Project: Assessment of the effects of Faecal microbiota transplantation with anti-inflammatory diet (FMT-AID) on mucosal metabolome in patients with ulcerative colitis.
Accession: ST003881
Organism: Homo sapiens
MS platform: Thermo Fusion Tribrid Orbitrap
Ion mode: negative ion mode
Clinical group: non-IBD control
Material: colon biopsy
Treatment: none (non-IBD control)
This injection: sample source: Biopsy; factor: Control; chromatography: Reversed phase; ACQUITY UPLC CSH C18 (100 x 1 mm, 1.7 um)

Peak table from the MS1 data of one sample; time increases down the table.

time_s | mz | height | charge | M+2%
598 | 312.9730 | 1.7e4 | - | -
600 | 422.1331 | 2.5e5 | 1 | 40
600 | 243.1967 | 1.5e5 | - | -
600 | 629.4564 | 1.5e5 | 1 | -
600 | 334.0915 | 1.4e5 | - | -
600 | 201.1497 | 1.4e5 | - | -
600 | 173.4676 | 7.7e4 | - | -
600 | 772.3392 | 7.7e4 | 1 | -
600 | 449.1640 | 7.2e4 | - | -
600 | 678.4867 | 6.6e4 | 1 | -
600 | 241.1448 | 6.5e4 | - | -
600 | 303.2529 | 5.8e4 | - | -
600 | 275.1693 | 5.7e4 | - | -
600 | 387.1950 | 5.2e4 | - | -
600 | 303.2652 | 4.5e4 | - | -
600 | 433.1914 | 4.1e4 | - | -
600 | 315.2176 | 2.3e4 | - | -
600 | 341.1966 | 2.0e4 | - | -
600 | 265.1087 | 1.9e4 | - | -
601 | 666.3972 | 2.2e5 | 1 | -
601 | 345.1688 | 1.4e5 | - | -
601 | 616.2859 | 1.0e5 | 1 | -
601 | 172.9914 | 1.0e5 | - | -
601 | 540.3684 | 8.3e4 | - | -
601 | 388.2111 | 7.5e4 | - | -
601 | 339.1665 | 7.2e4 | - | -
601 | 287.2232 | 6.8e4 | - | -
601 | 361.2402 | 5.8e4 | - | -
601 | 327.2183 | 4.8e4 | - | -
601 | 682.3919 | 4.4e4 | - | -
601 | 369.1749 | 3.7e4 | - | -
601 | 238.0725 | 3.7e4 | - | -
601 | 187.9418 | 3.2e4 | - | -
601 | 684.2733 | 3.1e4 | - | -
601 | 303.2042 | 2.8e4 | - | -
601 | 494.3257 | 2.6e4 | - | -
601 | 417.2140 | 2.5e4 | - | -
601 | 347.0349 | 2.4e4 | - | -
601 | 143.0713 | 2.4e4 | - | -
601 | 282.0982 | 2.4e4 | - | -
